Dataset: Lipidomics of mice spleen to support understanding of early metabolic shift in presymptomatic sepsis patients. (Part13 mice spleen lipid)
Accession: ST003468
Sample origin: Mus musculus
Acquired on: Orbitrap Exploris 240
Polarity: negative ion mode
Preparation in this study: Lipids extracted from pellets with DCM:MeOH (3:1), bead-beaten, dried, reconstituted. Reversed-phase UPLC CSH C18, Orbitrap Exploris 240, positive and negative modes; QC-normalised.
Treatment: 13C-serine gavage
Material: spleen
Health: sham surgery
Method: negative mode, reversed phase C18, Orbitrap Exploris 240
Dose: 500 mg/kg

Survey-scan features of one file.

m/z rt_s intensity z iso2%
229.920 185 1.3e5 - -
219.845 186 5.2e5 - -
210.950 186 4.7e5 - -
256.955 186 4.4e5 - -
221.842 186 3.5e5 - -
299.002 186 1.9e5 - -
341.049 186 1.9e5 - -
502.137 186 1.6e5 1 60
257.819 186 1.5e5 - -
261.892 186 1.3e5 - -
493.242 187 3.3e5 - -
543.145 187 1.6e5 - -
545.272 187 1.4e5 - -
745.118 187 8.1e5 1 45
655.068 187 4.6e5 1 43
480.170 187 2.0e5 - -
207.976 187 1.4e5 - -
224.027 187 1.4e5 - -
808.572 189 8.9e5 1 15
457.226 189 5.7e5 1 -
772.454 189 4.0e5 1 -
523.252 189 2.7e5 - -
248.900 189 2.4e5 - -
541.257 189 2.4e5 1 -
310.931 189 2.3e5 - -
762.424 189 1.7e5 - -
718.106 189 1.6e5 1 -
508.281 189 1.6e5 - -
1005.498 189 1.4e5 1 -
310.870 189 1.3e5 - -
456.861 189 1.2e5 - -
505.051 189 1.2e5 - -
791.582 189 5.9e5 1 -
291.200 189 5.4e5 1 -
403.306 189 5.3e5 1 -
632.181 189 4.4e5 1 13
700.168 189 4.2e5 1 -
739.567 189 2.8e5 1 -
281.249 189 2.6e5 - -
843.488 189 2.0e5 - -
717.105 189 2.0e5 - -
768.155 189 1.9e5 1 -
807.576 189 1.9e5 - -
1081.904 189 1.8e5 1 -
320.886 189 1.8e5 - -
841.489 189 1.7e5 1 -
1470.181 189 1.7e5 1 -
603.228 189 1.7e5 - -
781.556 189 1.5e5 1 -
790.586 189 1.4e5 - -
377.272 189 1.4e5 1 -
316.887 189 1.2e5 - -
265.148 190 8.1e5 1 -
231.932 190 7.5e5 - -
277.184 190 7.0e5 1 -
235.926 190 5.8e5 - -
249.978 190 5.1e5 - -
293.179 190 4.8e5 1 -
445.275 190 4.5e5 1 -
309.174 190 4.3e5 - -
352.854 190 3.8e5 - -
305.216 190 3.7e5 - -
361.889 190 3.1e5 - -
353.200 190 3.0e5 - -
731.065 190 2.5e5 1 46
337.205 190 2.5e5 - -
461.116 190 2.0e5 1 -
343.994 190 1.6e5 - -
397.226 190 1.5e5 - -
650.154 190 1.4e5 - -
381.231 190 1.4e5 - -
762.138 190 1.4e5 - -
500.228 190 1.4e5 - -
390.872 190 1.2e5 - -
491.359 190 1.1e5 1 -
583.138 190 8.9e5 1 -
570.211 190 3.7e5 1 -
457.297 190 2.7e5 1 -
507.121 190 1.3e5 - -
597.079 191 2.3e5 - -
371.066 191 2.2e5 1 26
373.045 192 9.9e5 1 15
299.026 192 2.5e5 - -
598.080 192 1.5e5 1 -
560.182 192 1.3e5 - -
522.136 192 7.9e5 1 -
486.159 192 3.8e5 1 -
493.242 192 3.4e5 - -
541.149 192 3.2e5 1 69
480.170 192 2.7e5 - -
221.025 192 2.6e5 - -
505.172 192 2.2e5 1 37
516.147 192 1.7e5 - -
225.897 192 1.4e5 - -
631.078 192 1.2e5 - -
517.277 192 1.2e5 - -
785.092 192 1.1e5 1 -
754.075 193 2.0e5 1 -
757.075 193 1.3e5 - -
239.949 193 1.2e5 - -
545.272 193 1.2e5 - -
684.059 194 6.2e5 1 53
710.050 194 9.3e5 1 50
674.128 194 8.1e5 - -
675.128 194 5.8e5 1 27
676.027 194 5.2e5 1 -
567.088 194 4.0e5 1 35
593.122 194 1.7e5 - -
657.137 195 8.3e5 1 40
737.992 195 7.6e5 1 -
736.996 195 3.6e5 - -
463.095 195 2.8e5 1 -
585.138 195 1.2e5 - -
668.032 196 7.6e5 1 -
598.130 196 6.4e5 1 39
722.007 196 3.9e5 1 -
608.137 196 3.6e5 1 -
623.108 196 3.3e5 1 85
491.090 196 2.3e5 - -
1200.191 196 2.0e5 1 -
626.032 196 1.8e5 - -
699.107 196 1.4e5 1 -
695.976 196 1.3e5 - -
227.492 196 1.3e5 - -
649.132 196 9.1e5 1 -
449.079 196 8.6e5 1 -
203.087 196 6.4e5 - -
1126.186 196 6.2e5 1 43
693.034 196 5.7e5 1 40
1124.188 196 5.6e5 1 -
683.006 196 5.0e5 1 55
607.137 196 4.7e5 - -
720.010 196 4.1e5 - -
730.038 196 3.6e5 1 45
658.004 196 3.3e5 1 -
721.010 196 3.2e5 - -
678.061 196 2.8e5 1 -
694.110 196 2.6e5 - -
625.030 196 2.5e5 - -
201.071 196 2.4e5 - -
203.074 196 2.1e5 - -
695.110 196 2.1e5 - -
719.091 196 1.8e5 - -
701.084 196 1.7e5 - -
697.046 196 1.5e5 1 -
861.338 196 1.3e5 - -
736.017 198 3.8e5 1 -
745.117 198 1.3e5 1 -
746.046 198 2.9e5 1 98
219.845 200 6.2e5 - -
256.955 200 4.5e5 - -
210.950 200 4.9e5 - -
221.842 200 4.0e5 - -
731.066 200 2.6e5 1 56
299.002 200 2.2e5 - -
502.138 200 1.9e5 - -
641.107 200 1.4e5 1 42
935.108 200 1.4e5 1 74
504.135 200 1.2e5 - -
717.105 201 3.2e5 1 52
785.092 201 3.1e5 1 -
671.098 201 2.4e5 1 49
805.992 201 1.9e5 1 85
492.109 201 1.5e5 - -
797.961 202 2.6e5 1 43
787.065 202 2.5e5 1 60
795.963 202 2.2e5 1 -
263.889 202 1.2e5 - -
681.082 202 1.2e5 1 -
494.106 204 1.2e5 - -
341.049 205 2.7e5 - -
621.111 206 6.0e5 1 33
630.007 206 3.6e5 1 88
640.035 206 3.0e5 1 59
581.140 206 1.9e5 1 32
229.874 206 1.2e5 - -
634.002 206 1.1e5 - -
735.019 206 3.3e5 - -
734.018 207 3.7e5 - -
755.070 207 1.4e5 - -
297.047 207 1.3e5 - -
567.088 208 8.9e5 - -
1276.184 208 6.5e5 1 -
203.087 208 5.7e5 - -
568.089 208 5.5e5 1 23
593.122 208 3.4e5 - -
589.070 208 2.4e5 - -
699.106 208 2.3e5 1 80
673.098 208 2.0e5 - -
814.013 208 1.9e5 1 96
777.083 208 1.9e5 - -
203.074 208 1.8e5 - -
670.115 208 1.8e5 - -
701.026 208 1.8e5 - -
771.109 208 1.7e5 1 -
683.134 208 1.7e5 - -
806.035 208 1.7e5 - -
824.041 208 1.6e5 1 79
729.993 208 1.5e5 - -
639.127 208 1.5e5 - -
702.022 208 1.4e5 - -
700.020 208 1.4e5 - -
201.071 208 1.3e5 - -
489.829 208 1.3e5 - -
741.153 208 1.2e5 - -
762.074 208 1.1e5 - -
771.974 208 1.1e5 - -
759.003 208 6.1e5 1 80
769.032 208 3.9e5 1 62
795.087 208 2.7e5 1 40
594.122 208 2.4e5 - -
595.100 208 2.4e5 - -
773.972 208 2.0e5 1 50
796.008 208 1.8e5 1 65
711.068 208 1.7e5 - -
957.260 208 1.3e5 1 -
956.260 208 1.2e5 - -
741.062 211 5.0e5 1 58
671.099 211 4.8e5 - -
759.987 211 4.6e5 1 78
785.092 211 3.8e5 1 46
707.076 211 3.6e5 1 66
672.100 211 3.3e5 - -
795.963 211 2.7e5 1 106
673.097 211 2.6e5 1 -
303.939 211 1.2e5 - -
205.840 212 4.2e5 - -
770.016 212 1.5e5 1 42
204.974 213 1.1e5 - -
221.889 214 1.3e5 - -
681.078 215 4.9e5 1 40
689.974 215 3.2e5 1 84
700.002 215 2.7e5 1 66
744.049 215 1.4e5 - -
621.111 217 3.2e5 1 27
630.007 217 1.9e5 1 96
640.036 217 1.6e5 1 69
416.074 218 1.2e5 - -
255.822 219 1.7e5 - -
207.837 220 4.4e5 - -
257.819 220 1.8e5 - -
418.071 220 1.1e5 1 -
215.868 221 2.8e5 - -
217.866 221 1.8e5 - -
261.892 221 1.7e5 - -
229.920 221 1.7e5 - -
209.834 221 1.6e5 - -
219.892 221 1.2e5 - -
834.041 223 3.3e5 - -
823.061 223 7.0e5 - -
806.042 223 3.9e5 - -
538.411 223 3.5e5 - -
817.071 223 2.1e5 - -
869.051 224 4.1e5 - -
867.128 224 3.9e5 1 49
431.103 224 3.8e5 - -
773.143 224 3.3e5 1 -
878.077 224 3.2e5 - -
773.069 224 2.4e5 - -
814.099 224 2.1e5 - -
852.123 224 1.4e5 - -
849.123 225 6.3e5 - -
203.074 225 5.3e5 - -
870.048 225 5.2e5 1 48
783.096 225 4.7e5 1 37
763.157 225 4.1e5 - -
227.496 225 2.3e5 - -
771.145 225 2.2e5 - -
826.099 225 2.1e5 - -
746.168 225 9.0e5 1 58
848.008 225 7.2e5 - -
865.501 225 6.4e5 1 -
754.178 225 5.5e5 - -
831.043 225 5.2e5 - -
709.169 225 5.0e5 1 60
507.121 225 4.4e5 - -
812.102 225 4.2e5 - -
790.175 225 3.8e5 1 -
765.154 225 3.6e5 - -
841.171 225 3.6e5 - -
896.081 225 3.5e5 1 -
201.071 225 3.3e5 - -
798.166 225 2.1e5 - -
521.080 225 2.1e5 - -
775.065 225 1.9e5 - -
357.013 226 8.1e5 - -
445.084 226 4.0e5 - -
797.165 226 2.3e5 - -
774.068 226 2.2e5 - -
844.014 227 7.8e5 1 -
868.049 227 6.7e5 - -
813.101 227 3.6e5 - -
850.123 227 3.1e5 - -
815.153 227 1.5e5 - -
846.011 227 9.9e5 1 -
443.247 227 7.9e5 1 -
645.130 227 5.7e5 1 62
669.120 227 4.9e5 - -
670.121 227 3.5e5 - -
816.070 227 3.0e5 - -
849.008 227 3.0e5 1 27
879.077 227 2.6e5 - -
1347.242 227 2.5e5 1 65
843.146 227 2.5e5 - -
835.042 227 2.0e5 - -
649.125 227 1.7e5 - -
1346.244 227 1.5e5 - -
754.076 228 6.8e5 1 46
833.041 228 5.5e5 - -
832.044 228 4.0e5 - -
824.062 228 3.0e5 - -
807.043 228 2.3e5 - -
483.348 228 1.5e5 - -
845.146 228 1.2e5 - -
321.904 228 1.2e5 - -
734.018 229 5.8e5 1 109
559.216 229 5.3e5 1 16
738.014 229 2.7e5 1 -
591.118 229 1.1e5 - -
568.112 229 5.3e5 1 75
578.141 229 5.1e5 1 56
572.107 229 1.1e5 - -
588.170 231 1.4e5 - -
755.115 233 9.0e5 1 51
774.039 233 8.9e5 1 81
748.146 233 1.5e5 1 56
784.068 233 7.2e5 1 50
721.126 233 2.6e5 1 90
804.013 234 1.3e5 1 66
341.049 235 2.2e5 1 -
493.242 235 2.7e5 1 -
502.137 235 1.9e5 1 69
841.502 236 7.7e5 1 15
221.842 236 4.5e5 - -
205.840 236 4.2e5 - -
299.002 236 2.3e5 - -
217.866 236 1.9e5 - -
209.834 236 1.5e5 - -
494.106 236 1.3e5 - -
715.125 237 5.5e5 1 48
210.950 237 5.1e5 - -
256.955 237 4.2e5 1 -
215.868 237 2.8e5 - -
783.113 237 1.8e5 1 40
263.889 237 1.4e5 - -
831.094 237 2.2e5 1 47
839.990 237 1.3e5 1 103
261.892 238 2.1e5 - -
416.074 238 1.2e5 1 98
867.517 241 2.0e5 1 15
671.098 241 4.7e5 1 44
297.047 241 2.7e5 1 -
803.104 242 8.3e5 1 62
729.177 242 4.6e5 - -
448.099 242 4.5e5 1 9
454.134 242 4.1e5 1 60
519.103 242 3.5e5 1 24
412.192 242 3.2e5 1 -
221.889 242 2.4e5 - -
504.116 242 2.3e5 1 64
849.110 242 2.1e5 1 57
421.226 242 1.9e5 1 -
445.238 242 1.5e5 - -
468.186 242 1.4e5 - -
743.138 242 1.3e5 - -
387.097 242 1.3e5 - -
447.064 242 1.3e5 1 -
283.264 242 1.2e5 - -
442.110 242 1.2e5 - -
731.066 242 8.0e5 1 54
641.107 242 6.8e5 1 40
505.051 242 5.5e5 - -
685.151 242 4.1e5 1 57
667.141 242 3.8e5 1 43
383.189 242 3.1e5 - -
506.051 242 3.0e5 - -
219.892 242 2.5e5 - -
402.163 242 2.3e5 1 33
821.116 242 2.2e5 1 58
507.049 242 2.2e5 1 18
495.221 242 2.1e5 1 -
744.137 242 1.4e5 1 54
721.126 243 8.9e5 1 67
748.146 243 4.6e5 1 43
221.025 243 2.8e5 - -
384.196 243 1.7e5 - -
784.068 244 4.6e5 1 45
731.156 244 2.0e5 1 -
225.897 244 1.3e5 - -
655.159 244 5.5e5 1 43
774.039 244 3.5e5 1 92
755.114 244 3.2e5 1 63
231.917 244 1.2e5 - -
924.076 246 1.3e5 1 39
510.197 246 5.5e5 1 68
802.142 246 4.9e5 1 12
550.168 246 1.9e5 1 -
604.462 246 1.7e5 1 -
461.116 246 1.2e5 - -
808.035 247 7.9e5 1 100
